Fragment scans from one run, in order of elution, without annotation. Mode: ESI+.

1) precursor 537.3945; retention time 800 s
120.0799(0.06)
125.0619(0.05)
165.0844(0.05)
192.0574(0.05)
206.0863(0.05)
207.1692(0.05)
239.1094(0.05)
244.2016(0.06)
251.1428(0.06)
297.8409(0.05)
305.1821(0.05)
319.2406(0.06)
326.2754(0.05)
378.3069(0.10)
384.7367(0.06)
384.8069(0.05)
424.3113(0.40)
425.3168(0.07)
426.7964(0.05)
438.3266(0.42)
439.3276(0.11)
487.3101(0.05)
494.3251(0.05)
518.3962(0.05)
535.3172(0.11)
535.3798(0.53)
535.4941(0.05)
537.3940(1.00)

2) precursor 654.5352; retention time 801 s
102.0540(0.24)
109.0973(0.11)
159.1147(0.10)
161.1296(0.08)
263.2341(0.07)
279.2328(0.06)
318.2798(0.06)
338.3003(0.09)
355.2605(0.13)
356.2563(0.07)
362.2966(0.08)
366.3040(0.06)
366.3281(0.08)
380.3099(0.61)
495.2957(0.06)
576.4983(0.06)
592.5009(0.14)
594.5132(0.21)
612.5320(0.07)
618.5382(0.06)
622.5339(0.06)
634.5215(0.07)
636.5235(0.06)
638.5388(0.06)
640.5741(0.07)
652.3698(0.07)
652.5192(0.60)
654.5351(1.00)

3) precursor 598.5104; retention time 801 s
102.0536(0.12)
116.0692(0.02)
119.0863(0.03)
129.0657(0.02)
131.0823(0.02)
135.1154(0.04)
147.1118(0.03)
149.1289(0.03)
163.1484(0.03)
166.1178(0.02)
236.2332(0.14)
237.2338(0.03)
276.2650(0.28)
277.2661(0.07)
278.2419(0.10)
303.2641(0.03)
319.2513(0.02)
320.2545(0.15)
321.2551(0.08)
538.4893(0.04)
539.4985(0.03)
556.4962(0.03)
557.5074(0.05)
565.3835(0.05)
566.3902(0.03)
596.4182(0.03)
596.5239(0.04)
598.5106(1.00)

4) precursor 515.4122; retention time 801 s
95.0845(0.04)
134.0941(0.07)
136.1100(0.13)
148.1085(0.04)
150.1244(0.26)
162.1252(0.05)
176.1385(0.07)
190.1566(0.03)
212.2323(0.05)
218.1865(0.04)
246.2151(0.03)
300.2683(0.07)
302.2831(0.08)
303.2795(0.06)
314.2757(0.08)
315.2809(0.06)
328.2899(0.04)
356.3257(0.48)
356.3780(0.06)
357.3287(0.16)
358.3290(0.04)
370.3409(1.00)
371.3458(0.30)
372.3495(0.09)
469.4064(0.13)
470.4104(0.03)
513.3969(0.15)
515.4103(0.28)

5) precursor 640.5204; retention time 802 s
175.1266(0.02)
295.1542(0.02)
304.2745(0.02)
338.2980(0.05)
343.1574(0.02)
358.3023(0.02)
360.2833(0.04)
364.0165(0.02)
404.3420(0.02)
472.0994(0.02)
580.4999(0.54)
580.6003(0.03)
581.5043(0.25)
581.5954(0.02)
582.5060(0.03)
590.5247(0.02)
599.5215(0.02)
601.5189(0.02)
602.5226(0.03)
620.5303(0.06)
621.5361(0.04)
623.5497(0.02)
637.5274(0.06)
638.3715(0.02)
638.4272(0.02)
638.5382(0.59)
638.6149(0.03)
640.5209(1.00)

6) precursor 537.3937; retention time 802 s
116.0584(0.07)
133.0868(0.07)
153.0458(0.06)
161.1308(0.07)
269.9772(0.07)
276.2711(0.07)
318.7897(0.09)
320.0082(0.08)
323.2271(0.08)
349.9748(0.08)
355.3162(0.07)
378.3083(0.11)
383.8133(0.09)
418.7939(0.07)
424.3110(0.19)
438.3257(0.21)
441.1480(0.07)
471.7885(0.08)
478.2956(0.08)
493.3622(0.08)
519.6598(0.07)
522.4216(0.07)
534.4882(0.14)
535.2580(0.09)
535.3156(0.11)
535.3797(1.00)
535.5005(0.11)
537.3939(0.51)

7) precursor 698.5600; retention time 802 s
100.0752(0.06)
102.0521(0.19)
107.0865(0.08)
109.1029(0.09)
121.0637(0.07)
121.0984(0.06)
133.0984(0.05)
144.0635(0.65)
145.0635(0.05)
149.1281(0.08)
151.1435(0.06)
303.2663(0.06)
316.2939(0.06)
336.2833(0.06)
362.2998(0.11)
378.2939(0.07)
404.3115(0.08)
420.3053(0.10)
422.3203(1.00)
423.3236(0.12)
636.5270(0.13)
637.5256(0.06)
638.5415(0.07)
680.5544(0.08)
681.5566(0.06)
695.5294(0.21)
696.5480(0.42)
698.5596(0.38)

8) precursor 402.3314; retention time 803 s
120.0801(0.02)
122.0952(0.13)
134.0950(0.20)
135.0974(0.03)
136.1101(0.12)
138.0517(0.02)
148.1100(0.02)
152.1046(0.07)
168.0984(0.09)
169.1029(0.02)
176.1420(0.05)
180.0997(1.00)
181.1038(0.07)
194.1148(0.04)
216.1718(0.02)
220.1306(0.02)
244.2007(0.02)
290.2089(0.02)
300.2645(0.02)
302.2787(0.03)
304.2250(0.02)
314.2808(0.05)
318.2376(0.03)
356.3257(0.45)
356.3708(0.02)
357.3293(0.12)
374.3363(0.02)
402.3306(0.80)

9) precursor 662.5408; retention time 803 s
102.0538(0.04)
109.1023(0.01)
133.1014(0.01)
223.1246(0.01)
304.2632(0.01)
304.2856(0.01)
338.3027(0.01)
359.2964(0.01)
362.3022(0.01)
363.3106(0.01)
380.3084(0.05)
381.3136(0.04)
382.3159(0.02)
404.3216(0.01)
456.3526(0.01)
517.4060(0.01)
564.5153(0.01)
596.5169(0.01)
601.5181(0.01)
602.5273(0.02)
620.5305(0.06)
621.5326(0.02)
622.5423(0.02)
642.5623(0.01)
644.5355(0.01)
659.5645(0.03)
660.5245(0.14)
662.5414(1.00)

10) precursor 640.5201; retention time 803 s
109.1009(0.03)
157.1177(0.04)
180.0923(0.03)
250.1643(0.03)
331.2094(0.03)
338.3067(0.08)
357.1993(0.03)
357.2937(0.03)
446.2975(0.03)
547.3331(0.03)
578.4778(0.03)
578.5150(0.04)
579.5203(0.04)
580.4978(0.76)
581.5034(0.31)
582.5053(0.05)
584.5090(0.03)
602.5208(0.04)
604.8718(0.03)
619.5168(0.03)
620.5266(0.08)
621.5749(0.03)
622.5444(0.03)
637.5274(0.13)
638.4727(0.03)
638.5405(0.62)
638.6284(0.03)
640.5212(1.00)

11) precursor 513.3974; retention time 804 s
93.0703(0.03)
136.1096(0.06)
148.1106(0.08)
150.1246(0.17)
151.1318(0.04)
190.1559(0.03)
212.2347(0.05)
218.1875(0.03)
258.2156(0.04)
265.1588(0.03)
282.2710(0.04)
293.1827(0.03)
302.2750(0.07)
303.2755(0.04)
314.2814(0.17)
315.2788(0.04)
328.2926(0.04)
356.3246(0.12)
370.3416(1.00)
371.3448(0.38)
372.3392(0.05)
400.3523(0.03)
408.7859(0.03)
422.2997(0.03)
467.3936(0.03)
469.3953(0.03)
495.4618(0.03)
513.3971(0.29)

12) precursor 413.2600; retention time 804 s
107.0880(0.11)
121.0977(0.11)
135.1156(0.07)
138.0518(0.09)
148.1082(0.10)
149.0923(0.07)
149.1295(0.12)
159.1173(0.13)
160.1193(0.13)
163.1473(0.12)
171.0073(0.15)
186.1318(0.10)
189.0117(0.15)
190.0255(0.08)
191.1740(0.08)
194.1143(0.11)
203.1760(0.09)
213.1612(0.08)
280.2201(0.07)
283.2462(0.09)
297.2497(0.09)
301.1360(0.67)
302.1429(0.12)
380.1655(0.08)
410.4637(0.10)
411.3524(0.08)
411.4679(0.09)
413.2597(1.00)

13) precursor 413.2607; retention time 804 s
105.0688(0.08)
109.0995(0.07)
135.1149(0.08)
138.0557(0.08)
144.0750(0.09)
145.0962(0.07)
149.1428(0.09)
151.0703(0.10)
153.0543(0.08)
159.1202(0.12)
171.0024(0.16)
175.1109(0.09)
177.1653(0.13)
182.1150(0.08)
187.1439(0.09)
189.0122(0.25)
189.1607(0.11)
194.1139(0.23)
238.1577(0.07)
301.1355(0.58)
301.1773(0.08)
302.1420(0.27)
326.3008(0.09)
352.2805(0.08)
410.4680(0.09)
411.3430(0.10)
411.4694(0.09)
413.2612(1.00)

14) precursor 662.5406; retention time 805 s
102.0534(0.03)
103.0574(0.01)
125.0931(0.01)
166.0815(0.01)
276.2592(0.01)
282.2703(0.01)
339.3057(0.01)
345.2905(0.01)
365.2047(0.01)
380.3113(0.03)
381.3118(0.05)
382.3126(0.02)
385.2258(0.01)
518.4116(0.02)
560.5157(0.01)
576.5035(0.01)
600.5090(0.01)
602.5204(0.02)
603.5240(0.01)
604.5410(0.01)
620.5287(0.07)
621.5345(0.03)
622.5381(0.01)
642.5671(0.01)
659.5032(0.02)
659.5665(0.03)
660.5237(0.11)
662.5403(1.00)

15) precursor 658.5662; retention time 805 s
102.0538(0.50)
109.0995(0.04)
135.0778(0.03)
145.1009(0.03)
149.1301(0.05)
156.0780(0.03)
159.1148(0.04)
236.2329(0.05)
239.2479(0.03)
263.2349(0.03)
303.2649(0.08)
320.2885(0.05)
338.3018(0.03)
362.2969(0.07)
370.3390(0.03)
380.3103(1.00)
381.3135(0.32)
382.3168(0.06)
454.3210(0.03)
563.5113(0.03)
581.5216(0.03)
620.5309(0.13)
638.5347(0.03)
640.5590(0.04)
641.5560(0.04)
655.5345(0.14)
656.5416(0.11)
658.5668(0.27)

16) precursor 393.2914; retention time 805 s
116.9720(0.02)
121.0250(0.02)
121.0928(0.02)
129.1087(0.02)
131.0885(0.02)
133.1008(0.04)
135.8297(0.02)
138.0534(0.02)
147.9230(0.02)
149.0215(1.00)
150.0239(0.24)
151.0240(0.03)
160.9706(0.02)
167.0349(0.04)
173.1646(0.02)
189.0000(0.03)
191.1084(0.02)
196.1283(0.02)
199.0368(0.02)
215.1747(0.03)
259.1406(0.02)
281.1648(0.04)
303.1830(0.02)
306.2041(0.02)
307.1021(0.02)
391.2363(0.03)
391.3387(0.04)
393.2932(0.11)

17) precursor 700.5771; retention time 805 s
95.0822(0.03)
102.0542(0.13)
107.0825(0.03)
135.1138(0.05)
144.0637(0.64)
145.0663(0.11)
145.1011(0.04)
147.1127(0.03)
301.1504(0.05)
303.2639(0.07)
320.2856(0.04)
321.2712(0.03)
336.2740(0.03)
380.3094(0.04)
402.3304(0.03)
404.3122(0.10)
405.3141(0.04)
422.3199(1.00)
423.3234(0.29)
424.3272(0.05)
561.4911(0.04)
620.5295(0.03)
640.5593(0.03)
680.5494(0.07)
697.5469(0.05)
698.4497(0.03)
698.5612(0.19)
700.5737(0.26)

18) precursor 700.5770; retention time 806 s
93.0687(0.03)
102.0532(0.14)
109.0995(0.03)
133.0961(0.02)
135.1146(0.05)
144.0631(0.53)
145.0673(0.04)
159.1142(0.03)
175.1459(0.03)
299.1296(0.03)
301.1497(0.08)
303.2653(0.04)
320.2872(0.03)
321.2709(0.03)
362.3015(0.07)
363.2992(0.03)
380.3090(0.06)
404.3082(0.10)
422.3201(1.00)
423.3236(0.22)
424.3244(0.06)
561.4890(0.04)
562.4966(0.03)
680.5499(0.04)
681.5529(0.04)
697.5582(0.03)
698.5587(0.14)
700.5734(0.19)

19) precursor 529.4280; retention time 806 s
94.0635(0.02)
120.0771(0.02)
134.0934(0.01)
135.1033(0.02)
148.1106(0.02)
150.1255(0.15)
151.1283(0.03)
162.1254(0.01)
190.1572(0.01)
218.1840(0.02)
220.2056(0.02)
249.1893(0.01)
261.1982(0.01)
286.2450(0.01)
300.2635(0.02)
302.2790(0.09)
303.2837(0.02)
307.1989(0.02)
314.2800(0.06)
315.2821(0.02)
368.3232(0.02)
370.3414(1.00)
371.3445(0.30)
372.3508(0.05)
483.4237(0.06)
484.4322(0.02)
485.4310(0.01)
529.4279(0.36)

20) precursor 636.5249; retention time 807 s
134.0943(0.01)
137.0859(0.01)
159.1123(0.01)
237.2323(0.01)
279.2661(0.02)
356.3167(0.02)
357.1992(0.04)
362.3085(0.01)
369.3417(0.02)
380.3064(0.01)
382.3050(0.02)
402.2002(0.01)
534.4865(0.01)
570.3665(0.01)
574.4792(0.02)
576.5097(0.02)
577.5138(0.02)
578.5113(0.02)
580.4877(0.02)
588.5037(0.02)
600.5079(0.02)
616.5364(0.01)
618.5157(0.11)
619.5199(0.06)
620.5298(0.02)
625.5538(0.01)
634.5117(0.06)
636.5251(1.00)

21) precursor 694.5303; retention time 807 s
123.1145(0.02)
124.0726(0.03)
133.0948(0.03)
135.1135(0.03)
144.0638(0.03)
173.1283(0.02)
303.2610(0.04)
327.2317(0.02)
355.2537(0.04)
389.2365(0.02)
413.2554(0.03)
422.3209(0.02)
551.3926(0.02)
575.4988(0.02)
596.5270(0.02)
616.4977(0.04)
617.4907(0.02)
634.5112(0.09)
635.5186(0.03)
652.5208(0.03)
653.5161(0.02)
676.5222(0.05)
677.5077(0.02)
678.5390(0.02)
680.5419(0.03)
691.4909(0.04)
692.5383(0.08)
694.5293(1.00)

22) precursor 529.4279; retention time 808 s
94.0660(0.01)
109.0988(0.01)
120.0784(0.02)
134.0949(0.01)
136.1102(0.02)
148.1100(0.05)
149.1147(0.01)
150.1256(0.11)
151.1290(0.02)
162.1240(0.01)
190.1551(0.02)
204.1755(0.01)
218.1921(0.01)
220.1976(0.01)
244.2030(0.01)
300.2686(0.02)
302.2787(0.07)
303.2831(0.02)
312.2666(0.01)
314.2801(0.05)
370.3414(1.00)
371.3441(0.32)
372.3481(0.05)
483.4243(0.06)
484.4251(0.03)
527.4026(0.01)
529.4275(0.24)

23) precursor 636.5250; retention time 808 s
102.0514(0.02)
137.1308(0.01)
147.1119(0.01)
279.2618(0.01)
335.2997(0.01)
356.2538(0.01)
357.1971(0.04)
380.3066(0.01)
382.3049(0.02)
383.3122(0.01)
384.3178(0.01)
400.3122(0.02)
401.3501(0.02)
558.4954(0.02)
559.5150(0.01)
574.4880(0.01)
576.5042(0.05)
577.5085(0.01)
580.5346(0.01)
617.5196(0.01)
618.5142(0.11)
619.5145(0.07)
620.5177(0.02)
634.3894(0.01)
634.4550(0.02)
634.5164(0.05)
634.6156(0.01)
636.5251(1.00)

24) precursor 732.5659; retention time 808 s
135.1141(0.05)
147.1132(0.05)
149.1305(0.04)
158.0800(0.09)
161.1318(0.05)
173.1264(0.04)
175.1478(0.04)
187.1454(0.04)
201.1597(0.05)
211.1447(0.09)
215.1745(0.14)
229.1562(0.05)
238.1409(0.04)
243.1691(0.04)
243.2089(0.04)
252.1538(0.04)
278.1723(0.03)
292.1864(0.03)
321.2532(0.09)
332.2163(0.04)
339.2619(0.30)
340.2679(0.07)
414.2941(1.00)
415.2971(0.33)
416.2991(0.05)
432.3487(0.04)
713.4803(0.04)
730.5840(0.04)

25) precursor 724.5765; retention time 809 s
263.2356(0.02)
302.2818(0.04)
340.2958(0.02)
342.3088(0.07)
343.3124(0.02)
344.2883(0.07)
362.2977(0.03)
386.3008(0.09)
387.3004(0.05)
402.3310(0.10)
403.2809(0.02)
403.3360(0.04)
404.3163(0.03)
446.3211(0.07)
484.3531(0.02)
588.5272(0.02)
604.5365(0.07)
605.5359(0.04)
606.5417(0.02)
622.5483(0.02)
662.5397(0.05)
663.5392(0.02)
664.5577(0.13)
665.5637(0.06)
666.5668(0.02)
721.5467(0.05)
722.5579(0.11)
724.5753(1.00)

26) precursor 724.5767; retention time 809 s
95.0841(0.02)
106.0619(0.02)
245.2249(0.02)
302.2781(0.02)
304.2911(0.02)
314.2769(0.02)
342.3105(0.11)
343.3144(0.03)
344.2902(0.04)
345.2897(0.02)
362.3024(0.03)
386.3004(0.09)
387.3011(0.05)
402.3318(0.10)
403.3316(0.07)
404.3140(0.02)
446.3198(0.04)
604.5368(0.06)
605.5396(0.02)
662.5293(0.03)
663.5377(0.02)
664.5558(0.13)
665.5605(0.05)
666.5596(0.04)
682.5707(0.02)
721.5543(0.08)
722.5590(0.11)
724.5761(1.00)

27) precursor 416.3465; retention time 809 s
94.0637(0.03)
106.0635(0.04)
109.0990(0.02)
134.0941(0.03)
136.1104(0.06)
138.0528(0.27)
139.0563(0.04)
148.1097(0.06)
150.1251(0.12)
182.1155(0.07)
190.1572(0.03)
194.1150(0.61)
195.1196(0.07)
196.1299(0.02)
208.1307(0.03)
218.1884(0.03)
234.1446(0.02)
248.1631(0.03)
272.2327(0.02)
302.2786(0.03)
304.2244(0.02)
314.2799(0.12)
318.2375(0.02)
328.2965(0.06)
360.2813(0.04)
370.3404(0.25)
371.3463(0.07)
416.3465(1.00)

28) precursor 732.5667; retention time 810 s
135.1152(0.07)
147.1148(0.06)
158.0785(0.05)
177.1264(0.05)
201.1600(0.05)
202.1618(0.04)
203.1402(0.05)
215.1761(0.10)
217.1531(0.04)
225.1620(0.04)
229.1544(0.08)
229.1922(0.04)
243.2059(0.04)
244.1705(0.04)
252.1533(0.05)
306.2001(0.07)
321.2524(0.15)
332.2191(0.04)
339.2637(0.30)
340.2661(0.07)
341.2647(0.05)
414.2930(1.00)
415.2972(0.36)
416.2977(0.03)
432.3038(0.06)
572.5169(0.04)
718.5245(0.06)
730.5785(0.05)

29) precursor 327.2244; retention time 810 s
115.9643(0.07)
116.1035(0.07)
122.0813(0.06)
123.1135(0.06)
130.1203(0.06)
133.0862(0.06)
144.0779(0.06)
146.0651(0.06)
147.1071(0.06)
151.0997(0.05)
158.1010(0.06)
171.1227(0.06)
185.1137(0.06)
187.1421(0.07)
190.1424(0.06)
193.0920(0.06)
200.0983(0.06)
203.8725(0.06)
221.0559(0.06)
221.1180(0.05)
262.8884(0.05)
283.1628(0.06)
284.2878(0.06)
285.2748(0.09)
301.2126(0.06)
325.2122(0.16)
325.3224(0.05)
327.2250(1.00)

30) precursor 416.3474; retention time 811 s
94.0643(0.05)
106.0635(0.05)
120.0789(0.02)
134.0954(0.02)
136.1103(0.06)
138.0533(0.34)
139.0571(0.04)
148.1105(0.07)
150.1255(0.13)
162.1270(0.02)
182.1150(0.09)
190.1558(0.03)
194.1151(0.69)
195.1177(0.09)
204.1709(0.02)
208.1291(0.03)
234.1454(0.03)
236.1622(0.02)
244.2029(0.02)
248.1588(0.02)
314.2797(0.12)
315.2813(0.03)
328.2944(0.07)
332.2534(0.02)
360.2835(0.05)
370.3416(0.28)
371.3445(0.08)
416.3466(1.00)

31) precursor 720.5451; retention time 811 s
283.1995(0.01)
342.3087(0.01)
344.2888(0.01)
386.2962(0.02)
402.3364(0.01)
414.2936(0.01)
599.5231(0.01)
600.5101(0.01)
604.5369(0.01)
618.5125(0.02)
619.5150(0.01)
630.5234(0.01)
642.5164(0.02)
643.5170(0.01)
644.5399(0.01)
660.5231(0.12)
661.5299(0.06)
662.5323(0.02)
664.5577(0.01)
678.5350(0.03)
679.5415(0.01)
702.5338(0.02)
703.5382(0.01)
704.5338(0.01)
717.4952(0.01)
717.5516(0.01)
718.5421(0.01)
720.5459(1.00)

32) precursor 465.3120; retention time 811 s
94.0682(0.04)
103.0526(0.04)
107.0866(0.05)
109.1000(0.16)
125.0020(0.04)
137.1338(0.07)
137.9250(0.05)
146.0602(0.05)
173.0051(0.08)
179.1798(0.05)
186.1319(0.04)
187.0226(0.05)
189.0162(0.05)
197.0759(0.04)
199.0340(0.04)
223.1116(0.04)
270.1440(0.05)
278.0583(0.05)
281.2833(0.07)
317.1772(0.04)
323.2864(0.06)
360.8079(0.04)
405.2932(0.64)
406.2962(0.12)
417.3271(0.04)
444.3605(0.04)
463.3012(0.08)
465.3126(1.00)

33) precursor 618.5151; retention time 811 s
133.0975(0.02)
163.0365(0.03)
165.0517(0.02)
165.0879(0.02)
169.0953(0.03)
236.0931(0.02)
257.1475(0.05)
290.9271(0.03)
317.1672(0.02)
336.2866(0.02)
340.2819(0.02)
340.3186(0.02)
376.3098(0.02)
393.9571(0.02)
413.9672(0.02)
455.7203(0.02)
477.9847(0.04)
540.0004(0.04)
560.5134(0.04)
561.2734(0.02)
576.5101(0.05)
578.5096(0.02)
601.5328(0.02)
602.5253(0.02)
603.5626(0.02)
615.4658(0.06)
616.4849(0.03)
618.5154(1.00)

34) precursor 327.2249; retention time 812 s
97.1017(0.05)
109.0995(0.06)
113.0926(0.05)
116.9660(0.05)
121.0970(0.04)
126.0464(0.05)
148.0863(0.06)
177.1633(0.05)
181.0525(0.05)
182.0836(0.05)
185.1244(0.04)
193.8634(0.05)
210.1785(0.05)
217.1017(0.05)
229.1704(0.04)
230.8948(0.05)
235.8900(0.05)
238.8732(0.04)
251.8681(0.05)
270.1505(0.05)
283.1849(0.05)
284.2896(0.06)
285.2814(0.04)
296.1011(0.05)
312.0474(0.04)
324.3254(0.04)
325.2072(0.09)
327.2251(1.00)

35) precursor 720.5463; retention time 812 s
386.2986(0.01)
600.5042(0.01)
601.5070(0.01)
618.5183(0.01)
622.5441(0.01)
642.5135(0.02)
643.5188(0.01)
660.5260(0.11)
661.5273(0.04)
662.5284(0.01)
664.5648(0.01)
678.5328(0.02)
679.5368(0.01)
702.5352(0.02)
703.5320(0.01)
717.4928(0.01)
718.5298(0.01)
720.5457(1.00)

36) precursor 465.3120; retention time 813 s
106.8605(0.07)
109.0998(0.08)
121.0621(0.14)
131.0857(0.12)
136.0728(0.08)
164.0711(0.12)
165.1561(0.07)
167.0004(0.08)
168.1119(0.07)
173.1306(0.07)
178.0189(0.08)
187.1039(0.06)
199.0004(0.12)
201.0526(0.08)
208.0658(0.06)
234.0436(0.08)
252.0542(0.08)
333.0569(0.06)
347.3435(0.08)
350.7972(0.08)
355.0692(0.07)
361.2724(0.07)
405.2914(0.50)
406.2965(0.15)
425.3279(0.07)
448.3920(0.07)
462.3133(0.08)
465.3116(1.00)

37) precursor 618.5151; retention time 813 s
153.0520(0.03)
163.0376(0.04)
165.0498(0.02)
189.0864(0.05)
201.1230(0.02)
257.1475(0.09)
285.1414(0.03)
286.1481(0.03)
318.1709(0.02)
324.2891(0.02)
335.2179(0.03)
337.2308(0.03)
373.9514(0.02)
413.9780(0.02)
455.9818(0.02)
475.9959(0.02)
477.9803(0.04)
540.0005(0.05)
558.0140(0.02)
560.5184(0.02)
576.4997(0.05)
577.5217(0.02)
600.5110(0.02)
602.5308(0.04)
615.4716(0.05)
615.5237(0.02)
616.4756(0.07)
618.5141(1.00)

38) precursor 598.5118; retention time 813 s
102.0530(0.08)
103.0586(0.07)
109.0994(0.07)
121.1037(0.07)
196.1227(0.05)
234.2292(0.05)
237.2351(0.05)
276.2642(0.27)
277.2627(0.07)
320.2490(0.07)
322.2560(0.08)
324.2911(0.05)
343.3012(0.04)
362.2478(0.05)
427.3604(0.06)
460.3066(0.14)
461.3105(0.06)
482.2818(0.05)
508.7344(0.04)
537.5228(0.06)
538.5165(0.06)
557.5037(0.05)
563.3763(0.05)
594.5282(0.04)
595.5131(0.15)
595.7259(0.04)
596.5300(1.00)
598.5108(0.48)

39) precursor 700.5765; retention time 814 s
102.0533(0.15)
105.0695(0.03)
119.0848(0.05)
121.0982(0.03)
144.0639(0.60)
145.0657(0.04)
149.1302(0.05)
163.1449(0.03)
171.1128(0.04)
205.1907(0.04)
285.2531(0.04)
301.1505(0.11)
303.2629(0.09)
304.2651(0.04)
362.3002(0.06)
380.3100(0.04)
404.3106(0.12)
422.3197(1.00)
423.3231(0.30)
424.3306(0.05)
563.5162(0.04)
680.5469(0.03)
682.5644(0.04)
683.5690(0.04)
697.4672(0.04)
697.5504(0.06)
698.5543(0.09)
700.5752(0.39)

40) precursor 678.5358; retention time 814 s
195.1357(0.01)
236.2369(0.01)
302.2773(0.01)
357.2746(0.01)
360.2870(0.01)
370.3373(0.02)
399.2224(0.01)
400.3109(0.01)
402.2880(0.01)
440.3345(0.01)
442.3288(0.05)
538.5180(0.01)
601.5093(0.01)
616.5023(0.02)
617.5046(0.02)
618.5158(0.03)
619.5236(0.01)
620.5217(0.01)
658.5096(0.02)
659.5163(0.02)
660.5208(0.05)
661.5286(0.01)
662.5328(0.02)
675.5610(0.02)
676.4512(0.01)
676.5274(0.09)
676.7637(0.01)
678.5350(1.00)

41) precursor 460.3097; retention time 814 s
55.0540(0.07)
105.0721(0.06)
109.0994(0.07)
158.1534(0.06)
168.1093(0.06)
176.0723(0.08)
189.0721(0.06)
210.0114(0.07)
216.1012(0.06)
217.0402(0.06)
219.1272(0.06)
233.0594(0.06)
234.1927(0.08)
235.0500(0.12)
236.0520(0.07)
258.1784(0.06)
281.1360(0.06)
301.2815(0.06)
302.2759(0.07)
324.1822(0.08)
347.1709(0.10)
347.3250(0.06)
348.1738(0.07)
379.7200(0.06)
406.3351(0.06)
411.2623(0.06)
442.3692(0.11)
460.3093(1.00)

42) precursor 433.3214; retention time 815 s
121.0643(0.14)
121.1015(0.16)
132.9997(0.16)
133.0293(0.18)
149.0251(0.26)
151.8482(0.14)
164.9926(0.14)
169.7939(0.13)
175.1451(0.14)
189.1295(0.17)
195.1496(0.14)
199.1097(0.17)
207.1439(0.24)
302.2794(0.16)
304.2916(0.17)
305.2414(0.14)
333.9571(0.14)
350.7861(0.16)
355.3014(0.18)
364.2253(0.20)
372.3557(0.60)
373.3510(0.18)
388.3831(0.16)
415.3032(0.18)
430.8346(0.15)
431.1698(0.35)
431.3951(1.00)
433.3201(0.55)

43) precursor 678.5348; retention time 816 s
71.9593(0.01)
149.1295(0.01)
166.0842(0.01)
238.2480(0.01)
328.2914(0.01)
367.3096(0.01)
374.2953(0.02)
375.3068(0.01)
383.2087(0.01)
438.3222(0.01)
442.3260(0.02)
444.3422(0.01)
483.4225(0.01)
598.4913(0.02)
616.4960(0.02)
618.5135(0.03)
619.5186(0.02)
620.5261(0.02)
658.5160(0.02)
659.5137(0.01)
660.5244(0.03)
662.5275(0.02)
675.4700(0.02)
675.5151(0.01)
675.5630(0.02)
676.5211(0.11)
676.6300(0.01)
678.5349(1.00)

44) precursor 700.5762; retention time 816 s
102.0544(0.12)
121.0982(0.04)
123.1129(0.05)
144.0635(0.79)
145.0703(0.04)
149.1286(0.04)
233.1877(0.04)
285.2491(0.03)
301.1507(0.12)
303.2627(0.16)
304.2668(0.04)
320.2899(0.04)
338.2989(0.06)
339.3041(0.04)
344.2876(0.04)
362.2975(0.08)
363.3055(0.04)
380.3092(0.04)
404.3091(0.15)
405.3135(0.05)
422.3202(1.00)
423.3240(0.27)
424.3264(0.05)
682.5658(0.05)
697.5455(0.08)
698.4851(0.04)
698.5577(0.11)
700.5753(0.35)

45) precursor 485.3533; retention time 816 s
112.1141(0.03)
134.0908(0.03)
138.0930(0.03)
144.0791(0.03)
162.0900(0.07)
187.0740(0.03)
191.1715(0.03)
195.0802(0.03)
200.1713(0.03)
207.1235(0.03)
208.0906(0.10)
233.1869(0.03)
248.2345(0.03)
282.0365(0.03)
288.2661(0.03)
312.0438(0.03)
314.2776(0.04)
318.9212(0.03)
346.2650(0.03)
415.3112(0.03)
439.3379(0.03)
440.3762(0.03)
443.1042(0.03)
450.3260(0.03)
460.2888(0.03)
480.4631(0.03)
483.3652(0.03)
485.3533(1.00)

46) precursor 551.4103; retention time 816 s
107.0845(0.11)
109.0974(0.15)
128.0471(0.12)
135.1148(0.11)
154.1199(0.10)
156.0978(0.13)
157.1053(0.13)
222.2247(0.18)
227.1767(0.15)
266.2539(0.12)
280.2601(0.11)
333.2165(0.12)
347.2953(0.10)
370.2551(0.12)
397.3262(0.11)
414.3396(0.17)
420.2842(0.12)
431.1441(0.10)
438.3253(0.68)
439.3282(0.24)
458.9593(0.11)
463.1163(0.12)
503.3954(0.10)
523.3004(0.11)
534.3862(0.12)
549.3414(0.13)
549.4459(0.18)
551.4095(1.00)

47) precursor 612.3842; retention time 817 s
133.0985(0.09)
142.9444(0.09)
161.0967(0.09)
182.0475(1.00)
182.0733(0.17)
196.0620(0.55)
208.0887(0.09)
249.1185(0.09)
250.1060(0.39)
251.1965(0.09)
272.1667(0.12)
278.2505(0.10)
290.2756(0.16)
336.2877(0.10)
395.2312(0.09)
470.8954(0.10)
502.3155(0.11)
512.3589(0.10)
542.0307(0.09)
544.3212(0.47)
545.3267(0.14)
556.3257(0.19)
557.3234(0.18)
592.4957(0.13)
609.5007(0.35)
609.5397(0.11)
610.5089(0.44)
612.3834(0.67)

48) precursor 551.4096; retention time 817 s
101.0586(0.04)
112.0717(0.07)
133.0981(0.07)
135.1124(0.04)
137.0509(0.05)
141.0642(0.04)
155.0813(0.05)
171.0739(0.04)
184.8891(0.04)
208.0944(0.04)
214.2438(0.04)
223.0581(0.04)
225.1276(0.04)
237.0751(0.05)
284.7737(0.05)
293.1668(0.04)
337.1102(0.04)
341.1550(0.04)
342.9748(0.04)
372.3579(0.05)
438.3247(0.41)
438.3929(0.05)
439.3370(0.05)
504.3518(0.04)
506.2313(0.04)
533.4873(0.08)
549.2599(0.06)
551.4097(1.00)

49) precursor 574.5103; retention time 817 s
59.0180(0.10)
102.0539(0.19)
123.1143(0.11)
135.1160(0.10)
149.1294(0.10)
161.1283(0.10)
171.1122(0.13)
212.2333(0.38)
213.2346(0.10)
229.0410(0.09)
236.2362(0.17)
247.2046(0.14)
252.2618(0.58)
253.2663(0.09)
254.2464(0.13)
296.2540(0.22)
297.2581(0.10)
303.2651(0.12)
370.3369(0.23)
389.3356(0.08)
442.2385(0.09)
514.4861(0.08)
529.4238(0.18)
532.5082(0.13)
558.4461(0.09)
571.4514(0.13)
572.4449(0.17)
574.5093(1.00)

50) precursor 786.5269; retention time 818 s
125.0975(0.04)
145.1056(0.04)
149.9972(0.04)
176.1382(0.06)
186.1209(0.09)
207.9797(0.04)
235.1579(0.05)
329.2444(0.04)
331.2111(0.08)
368.0651(0.04)
389.2403(0.09)
417.2823(0.04)
429.7914(0.04)
447.2843(0.04)
449.2889(0.04)
505.3273(0.08)
506.3419(0.06)
563.3688(0.05)
621.4073(0.09)
622.4207(0.04)
677.4818(0.04)
679.4384(0.04)
701.4478(0.06)
783.5503(0.04)
783.6119(0.04)
784.5861(0.11)
784.6310(0.07)
786.5255(1.00)

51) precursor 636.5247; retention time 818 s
124.0769(0.20)
128.1078(0.10)
150.0970(0.10)
166.0849(0.19)
255.1863(0.11)
309.1292(0.09)
335.3076(0.11)
336.3001(0.14)
383.3163(0.09)
493.3492(0.09)
520.4828(0.13)
536.5054(0.12)
540.1996(0.10)
559.4940(0.17)
560.5098(0.12)
562.1078(0.10)
578.5230(0.26)
579.5201(0.18)
602.5287(0.10)
616.5105(0.10)
618.5175(0.17)
619.5187(0.19)
619.5532(0.10)
634.4389(0.17)
634.4514(0.15)
634.5081(0.75)
634.7297(0.13)
636.5247(1.00)

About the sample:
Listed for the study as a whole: Homo sapiens, Rattus norvegicus
Mass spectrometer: maXis
Preparation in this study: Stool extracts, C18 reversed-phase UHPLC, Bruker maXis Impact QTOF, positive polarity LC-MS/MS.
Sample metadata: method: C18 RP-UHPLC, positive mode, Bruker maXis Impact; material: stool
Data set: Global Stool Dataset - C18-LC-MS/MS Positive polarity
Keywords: Stool
